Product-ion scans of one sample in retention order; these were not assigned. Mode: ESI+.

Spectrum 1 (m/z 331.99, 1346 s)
m/z 314.46 524 | 313.24 359 | 312.36 42 | 311.37 62 | 306.70 122 | 303.99 69 | 296.10 679 | 295.22 999 | 278.21 253 | 276.93 60 | 268.73 39 | 258.78 59 | 249.11 180 | 228.68 53 | 212.05 283 | 202.59 212 | 184.51 42 | 166.06 52 | 159.45 111 | 156.91 133 | 139.04 75 | 135.90 153 | 118.90 100 | 111.76 181.

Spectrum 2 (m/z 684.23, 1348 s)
m/z 652.21 136 | 637.30 45 | 579.95 81 | 568.86 206 | 558.17 122 | 553.09 181 | 527.22 91 | 520.03 95 | 518.49 145 | 502.98 86 | 488.26 37 | 486.72 440 | 478.65 54 | 474.77 54 | 443.03 47 | 428.65 224 | 385.42 65 | 370.99 175 | 369.96 88 | 358.61 999 | 354.94 85 | 347.13 159 | 298.85 62 | 240.38 60.

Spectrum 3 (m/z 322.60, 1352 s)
m/z 306.06 116 | 304.80 797 | 296.80 398 | 295.16 48 | 294.49 999 | 291.47 64 | 286.65 295 | 279.15 350 | 275.66 253 | 274.40 203 | 265.86 849 | 264.27 88 | 223.11 65 | 221.08 143 | 218.53 391 | 209.14 263.

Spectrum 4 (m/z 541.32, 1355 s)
m/z 539.43 54 | 531.80 430 | 524.62 116 | 523.00 155 | 511.76 92 | 509.10 215 | 507.17 82 | 505.93 999 | 500.66 182 | 498.53 142 | 497.89 297 | 496.89 115 | 495.10 238 | 488.53 204 | 487.49 250 | 455.07 276 | 452.96 177 | 429.29 115 | 387.24 159 | 382.96 95 | 368.02 102 | 354.58 104 | 352.49 172 | 309.01 82 | 241.29 52 | 189.65 455.

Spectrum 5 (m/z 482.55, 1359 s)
m/z 482.74 999 | 472.54 489 | 467.32 550 | 464.77 129 | 432.88 43 | 405.64 479 | 387.75 539 | 384.62 671 | 330.76 513 | 326.20 346 | 297.79 125 | 294.52 387 | 291.12 97 | 219.13 407.

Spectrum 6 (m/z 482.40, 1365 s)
m/z 470.52 124 | 456.44 278 | 440.55 303 | 435.72 314 | 409.88 80 | 405.67 161 | 402.92 30 | 391.89 200 | 383.97 270 | 378.53 512 | 364.49 233 | 353.22 238 | 351.72 379 | 348.70 96 | 333.03 257 | 308.71 627 | 300.75 263 | 298.52 49 | 290.89 307 | 287.48 999 | 178.63 37.

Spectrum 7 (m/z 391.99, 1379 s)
m/z 322.63 11 | 279.80 38 | 278.76 731 | 260.52 136 | 259.23 27 | 258.24 18 | 180.72 79 | 167.79 13 | 166.79 650 | 163.04 39 | 150.32 39 | 149.03 999 | 112.85 27 | 112.10 13.

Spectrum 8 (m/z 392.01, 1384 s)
m/z 391.75 21 | 326.79 13 | 300.37 16 | 279.72 49 | 278.76 586 | 261.62 30 | 260.49 124 | 209.64 11 | 180.73 17 | 167.72 41 | 166.79 456 | 163.19 41 | 149.79 81 | 149.01 999 | 121.05 13 | 112.54 22.

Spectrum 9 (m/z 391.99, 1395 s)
m/z 370.63 11 | 345.62 11 | 279.88 29 | 278.78 471 | 278.01 37 | 260.48 126 | 259.40 19 | 180.85 28 | 180.02 12 | 166.74 422 | 163.13 41 | 150.05 18 | 149.00 999 | 112.55 33 | 111.17 11.

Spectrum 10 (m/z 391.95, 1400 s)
m/z 279.82 42 | 278.70 497 | 260.52 192 | 259.73 15 | 258.81 17 | 256.40 10 | 180.68 49 | 167.69 12 | 166.71 566 | 162.75 21 | 150.05 37 | 149.04 999 | 112.77 17 | 112.08 13.

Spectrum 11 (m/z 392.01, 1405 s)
m/z 389.56 11 | 367.19 11 | 346.82 13 | 287.11 11 | 279.77 59 | 278.72 653 | 277.88 15 | 261.57 12 | 260.49 119 | 259.28 16 | 180.77 42 | 179.93 17 | 167.56 11 | 166.79 561 | 166.04 34 | 163.09 22 | 150.17 54 | 149.02 999 | 112.77 28.

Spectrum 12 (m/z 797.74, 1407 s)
m/z 796.19 411 | 789.82 255 | 784.56 466 | 781.61 999 | 780.41 493 | 778.86 68 | 776.90 555 | 683.23 294 | 645.23 209 | 595.31 388 | 522.07 859.

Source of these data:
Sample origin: Pseudomonas aeruginosa
Mass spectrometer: LCQ Advantage
Study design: Pseudomonas aeruginosa PA14 was grown with or without the bile acid taurolithocholic acid (TLCA) to see how it alters specialized metabolism. Extracts were separated into fractions A-G and analysed by tandem MS, with media-only and media plus TLCA controls.
Treatment: taurolithocholic acid (TLCA)
Strain: PA14
Study: Biofilm inhibitor taurolithocholic acid alters colony morphology, specialized metabolism, and virulence of Pseudomonas aeruginosa
